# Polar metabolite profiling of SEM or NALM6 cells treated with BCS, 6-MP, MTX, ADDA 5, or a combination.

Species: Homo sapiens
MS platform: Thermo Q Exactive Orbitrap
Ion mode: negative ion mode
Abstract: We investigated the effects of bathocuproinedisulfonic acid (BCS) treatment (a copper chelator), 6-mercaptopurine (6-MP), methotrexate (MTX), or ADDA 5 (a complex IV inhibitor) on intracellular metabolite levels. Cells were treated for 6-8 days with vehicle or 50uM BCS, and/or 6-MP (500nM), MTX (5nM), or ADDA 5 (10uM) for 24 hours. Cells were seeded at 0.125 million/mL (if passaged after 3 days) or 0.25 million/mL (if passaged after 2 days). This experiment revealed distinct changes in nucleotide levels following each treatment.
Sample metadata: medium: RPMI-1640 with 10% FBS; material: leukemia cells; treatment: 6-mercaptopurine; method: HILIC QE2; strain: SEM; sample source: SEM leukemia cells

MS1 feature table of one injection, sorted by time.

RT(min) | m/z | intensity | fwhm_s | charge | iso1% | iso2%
7.42 | 244.974 | 2.4e5 | 4 | - | - | -
7.42 | 201.052 | 2.2e5 | 15 | - | - | -
7.42 | 219.052 | 2.2e5 | 10 | - | - | -
7.42 | 246.062 | 2.2e5 | 3 | - | - | -
7.42 | 126.021 | 2.2e5 | 19 | - | - | -
7.42 | 394.760 | 2.1e5 | 5 | - | - | -
7.42 | 140.037 | 2.0e5 | 15 | - | - | -
7.42 | 135.988 | 2.0e5 | 6 | - | - | -
7.42 | 143.109 | 2.0e5 | 15 | - | - | -
7.42 | 158.047 | 1.9e5 | 9 | - | - | -
7.42 | 395.176 | 1.9e5 | 4 | - | - | -
7.42 | 410.960 | 1.8e5 | 3 | - | - | -
7.42 | 416.948 | 1.8e5 | 3 | - | - | -
7.42 | 170.011 | 1.8e5 | 16 | - | - | -
7.42 | 185.058 | 1.7e5 | 9 | - | - | -
7.44 | 138.003 | 2.1e6 | 7 | 1 | 3 | -
7.44 | 278.013 | 1.6e6 | 6 | - | - | -
7.44 | 153.021 | 1.5e6 | 9 | - | - | -
7.44 | 790.941 | 6.8e5 | 6 | 1 | 53 | -
7.44 | 201.041 | 6.1e5 | 13 | - | - | -
7.44 | 123.016 | 3.8e5 | 7 | - | - | -
7.44 | 183.031 | 3.0e5 | 7 | - | - | -
7.44 | 398.045 | 2.2e5 | 7 | - | - | -
7.44 | 366.971 | 2.0e5 | 6 | - | - | -
7.44 | 408.048 | 2.0e5 | 9 | - | - | -
7.44 | 166.056 | 1.8e5 | 13 | - | - | -
7.44 | 154.982 | 1.7e5 | 9 | - | - | -
7.47 | 350.975 | 2.1e6 | 4 | 1 | 15 | 10
7.47 | 190.095 | 2.1e6 | 12 | - | - | -
7.47 | 181.993 | 1.7e6 | 9 | - | - | -
7.47 | 122.993 | 1.5e6 | 7 | - | - | -
7.47 | 180.068 | 1.5e6 | 12 | - | - | -
7.47 | 228.997 | 1.4e6 | 9 | - | - | -
7.47 | 126.907 | 4.9e5 | 9 | - | - | -
7.47 | 113.026 | 4.0e5 | 15 | - | - | -
7.47 | 394.938 | 3.6e5 | 13 | - | - | -
7.47 | 394.944 | 2.7e5 | 5 | - | - | -
7.47 | 193.009 | 2.7e5 | 7 | - | - | -
7.47 | 227.005 | 2.3e5 | 4 | - | - | -
7.47 | 394.987 | 2.0e5 | 17 | - | - | -
7.47 | 186.088 | 1.9e5 | 10 | - | - | -
7.49 | 163.026 | 1.6e6 | 6 | - | - | -
7.49 | 206.031 | 1.5e6 | 4 | - | - | -
7.49 | 233.031 | 6.1e5 | 3 | - | - | -
7.49 | 162.042 | 6.0e5 | 10 | - | - | -
7.49 | 119.036 | 4.7e5 | 4 | - | - | -
7.49 | 177.042 | 4.5e5 | 4 | - | - | -
7.49 | 319.987 | 3.8e5 | 3 | - | - | -
7.49 | 485.078 | 3.6e5 | 3 | 1 | 14 | -
7.49 | 209.031 | 3.5e5 | 6 | - | - | -
7.49 | 273.073 | 2.9e5 | 3 | - | - | -
7.49 | 248.078 | 2.3e5 | 20 | - | - | -
7.49 | 159.031 | 2.2e5 | 21 | - | - | -
7.49 | 453.089 | 2.0e5 | 5 | - | - | -
7.49 | 380.986 | 1.9e5 | 3 | - | - | -
7.49 | 301.068 | 1.8e5 | 4 | - | - | -
7.54 | 335.017 | 2.1e6 | 16 | - | - | -
7.54 | 304.036 | 1.5e6 | 9 | - | - | -
7.54 | 375.075 | 1.2e6 | 6 | - | - | -
7.54 | 461.075 | 1.1e6 | 13 | 1 | 17 | 4
7.54 | 397.042 | 9.0e5 | 11 | - | - | -
7.54 | 293.052 | 8.7e5 | 6 | - | - | -
7.54 | 255.233 | 7.0e5 | 15 | 1 | 22 | -
7.54 | 243.051 | 6.9e5 | 4 | - | - | -
7.54 | 275.041 | 6.2e5 | 15 | - | - | -
7.54 | 283.264 | 5.7e5 | 5 | 1 | 18 | -
7.54 | 406.044 | 4.1e5 | 15 | 1 | 10 | -
7.54 | 259.046 | 2.9e5 | 12 | - | - | -
7.54 | 215.020 | 2.8e5 | 13 | - | - | -
7.54 | 389.073 | 2.7e5 | 4 | 1 | 19 | -
7.54 | 460.079 | 2.5e5 | 13 | - | - | -
7.54 | 277.037 | 2.4e5 | 6 | - | - | -
7.54 | 531.116 | 2.2e5 | 4 | 1 | 12 | -
7.54 | 487.095 | 1.9e5 | 4 | 1 | 22 | -
7.57 | 218.036 | 2.4e6 | 9 | - | - | -
7.58 | 323.062 | 6.9e5 | 6 | - | - | -
7.58 | 323.043 | 2.9e5 | 6 | - | - | -
7.59 | 253.002 | 1.9e5 | 6 | - | - | -
7.62 | 106.024 | 7.8e5 | 6 | - | - | -
7.68 | 303.975 | 5.1e5 | 4 | - | - | -
7.68 | 273.977 | 4.5e5 | 4 | - | - | -
7.68 | 394.939 | 4.1e5 | 4 | - | - | -
7.68 | 333.019 | 1.7e5 | 4 | - | - | -
7.69 | 375.074 | 1.9e6 | 6 | 1 | 12 | -
7.69 | 304.036 | 1.5e6 | 6 | - | - | -
7.69 | 320.043 | 1.5e6 | 6 | 1 | 21 | 20
7.69 | 461.075 | 1.1e6 | 7 | 1 | 15 | -
7.69 | 406.044 | 1.0e6 | 7 | - | - | -
7.69 | 293.052 | 9.0e5 | 7 | 1 | 12 | -
7.69 | 233.048 | 8.8e5 | 6 | - | - | -
7.69 | 351.012 | 6.4e5 | 7 | - | - | -
7.69 | 220.036 | 6.3e5 | 7 | - | - | -
7.69 | 419.065 | 6.1e5 | 7 | - | - | -
7.69 | 390.037 | 6.1e5 | 7 | - | - | -
7.69 | 407.064 | 6.0e5 | 6 | - | - | -
7.69 | 83.025 | 5.9e5 | 7 | - | - | -
7.69 | 106.042 | 5.8e5 | 9 | - | - | -
7.69 | 476.086 | 5.3e5 | 6 | - | - | -
7.69 | 275.041 | 5.1e5 | 7 | - | - | -
7.69 | 250.065 | 5.0e5 | 7 | - | - | -
7.69 | 374.078 | 5.0e5 | 6 | - | - | -
7.69 | 431.095 | 4.4e5 | 7 | 1 | 21 | -
7.69 | 382.966 | 4.2e5 | 7 | - | - | -
7.69 | 319.047 | 3.9e5 | 11 | - | - | -
7.69 | 493.065 | 3.9e5 | 6 | - | - | -
7.69 | 277.037 | 3.8e5 | 7 | - | - | -
7.69 | 479.085 | 3.8e5 | 10 | - | - | -
7.69 | 336.020 | 3.7e5 | 13 | - | - | -
7.69 | 335.062 | 3.7e5 | 6 | - | - | -
7.69 | 575.107 | 3.2e5 | 6 | - | - | -
7.69 | 405.048 | 2.7e5 | 6 | - | - | -
7.69 | 304.068 | 2.3e5 | 7 | - | - | -
7.69 | 228.997 | 2.3e5 | 7 | - | - | -
7.69 | 549.987 | 2.2e5 | 6 | - | - | -
7.69 | 460.078 | 2.2e5 | 7 | - | - | -
7.69 | 261.043 | 2.1e5 | 6 | - | - | -
7.69 | 531.116 | 2.1e5 | 6 | - | - | -
7.69 | 279.053 | 2.1e5 | 6 | - | - | -
7.69 | 436.046 | 1.9e5 | 7 | - | - | -
7.69 | 563.108 | 1.9e5 | 6 | - | - | -
7.69 | 437.074 | 1.7e5 | 11 | - | - | -
7.71 | 243.051 | 1.0e6 | 7 | 1 | 12 | -
7.71 | 172.034 | 4.6e5 | 16 | - | - | -
7.71 | 286.057 | 3.6e5 | 11 | - | - | -
7.71 | 265.056 | 2.6e5 | 7 | - | - | -
7.71 | 247.046 | 2.3e5 | 13 | - | - | -
7.71 | 342.095 | 2.2e5 | 7 | - | - | -
7.71 | 151.996 | 2.1e5 | 6 | - | - | -
7.76 | 275.980 | 2.3e6 | 4 | - | - | -
7.76 | 303.975 | 2.2e6 | 4 | - | - | -
7.76 | 124.000 | 1.9e6 | 10 | - | - | -
7.76 | 245.972 | 1.2e6 | 4 | - | - | -
7.76 | 232.974 | 1.2e6 | 4 | - | - | -
7.76 | 261.981 | 1.1e6 | 4 | - | - | -
7.76 | 228.013 | 1.0e6 | 4 | 1 | 18 | -
7.76 | 233.982 | 9.5e5 | 4 | - | - | -
7.76 | 227.005 | 7.4e5 | 6 | - | - | -
7.76 | 123.016 | 7.3e5 | 13 | - | - | -
7.76 | 245.982 | 7.1e5 | 6 | - | - | -
7.76 | 366.987 | 6.3e5 | 4 | - | - | -
7.76 | 180.068 | 5.9e5 | 10 | - | - | -
7.76 | 321.001 | 5.2e5 | 4 | - | - | -
7.76 | 394.987 | 5.0e5 | 7 | - | - | -
7.76 | 151.053 | 5.0e5 | 12 | - | - | -
7.76 | 241.021 | 5.0e5 | 4 | - | - | -
7.76 | 132.058 | 4.7e5 | 4 | - | - | -
7.76 | 278.013 | 4.7e5 | 4 | - | - | -
7.76 | 380.986 | 4.4e5 | 7 | - | - | -
7.76 | 164.990 | 4.4e5 | 10 | - | - | -
7.76 | 150.003 | 4.2e5 | 4 | - | - | -
7.76 | 131.037 | 3.9e5 | 6 | - | - | -
7.76 | 295.040 | 3.9e5 | 7 | - | - | -
7.76 | 322.003 | 3.9e5 | 6 | - | - | -
7.76 | 228.979 | 3.7e5 | 3 | - | - | -
7.76 | 148.053 | 3.7e5 | 4 | - | - | -
7.76 | 242.177 | 3.2e5 | 4 | - | - | -
7.76 | 322.059 | 3.2e5 | 4 | - | - | -
7.76 | 287.059 | 3.2e5 | 8 | - | - | -
7.76 | 290.100 | 3.1e5 | 10 | - | - | -
7.76 | 289.029 | 3.0e5 | 11 | - | - | -
7.76 | 207.024 | 2.9e5 | 12 | - | - | -
7.76 | 165.998 | 2.9e5 | 12 | - | - | -
7.76 | 307.000 | 2.8e5 | 6 | - | - | -
7.76 | 394.760 | 2.7e5 | 12 | - | - | -
7.76 | 293.176 | 2.6e5 | 4 | - | - | -
7.76 | 154.982 | 2.6e5 | 4 | - | - | -
7.76 | 242.029 | 2.4e5 | 7 | - | - | -
7.76 | 140.037 | 1.9e5 | 13 | - | - | -
7.76 | 216.052 | 1.8e5 | 13 | - | - | -
7.76 | 269.039 | 1.8e5 | 9 | - | - | -
7.76 | 392.986 | 1.7e5 | 9 | - | - | -
7.79 | 335.017 | 2.4e6 | 9 | - | - | -
7.79 | 257.031 | 2.2e6 | 10 | - | - | -
7.79 | 182.010 | 2.1e6 | 15 | 1 | 9 | -
7.79 | 181.993 | 2.0e6 | 15 | - | - | -
7.79 | 165.042 | 1.8e6 | 16 | - | - | -
7.79 | 111.010 | 1.7e6 | 15 | - | - | -
7.79 | 409.043 | 1.4e6 | 5 | - | - | -
7.79 | 259.046 | 1.4e6 | 4 | - | - | -
7.79 | 390.049 | 1.3e6 | 9 | - | - | -
7.79 | 175.026 | 1.3e6 | 13 | - | - | -
7.79 | 233.031 | 1.3e6 | 5 | - | - | -
7.79 | 201.041 | 1.2e6 | 15 | - | - | -
7.79 | 406.043 | 1.2e6 | 5 | - | - | -
7.79 | 231.052 | 1.2e6 | 5 | - | - | -
7.79 | 162.042 | 1.2e6 | 15 | - | - | -
7.79 | 320.043 | 1.2e6 | 4 | - | - | -
7.79 | 85.030 | 1.1e6 | 15 | - | - | -
7.79 | 145.016 | 1.0e6 | 15 | - | - | -
7.79 | 192.052 | 1.0e6 | 13 | - | - | -
7.79 | 115.005 | 1.0e6 | 12 | - | - | -
7.79 | 426.938 | 1.0e6 | 6 | 1 | 16 | 13
7.79 | 167.006 | 1.0e6 | 15 | - | - | -
7.79 | 383.047 | 9.9e5 | 5 | - | - | -
7.79 | 323.043 | 9.4e5 | 4 | - | - | -
7.79 | 154.016 | 9.3e5 | 16 | - | - | -
7.79 | 136.042 | 8.7e5 | 31 | - | - | -
7.79 | 275.013 | 8.5e5 | 9 | - | - | -
7.79 | 390.037 | 8.3e5 | 5 | - | - | -
7.79 | 128.037 | 7.8e5 | 16 | - | - | -
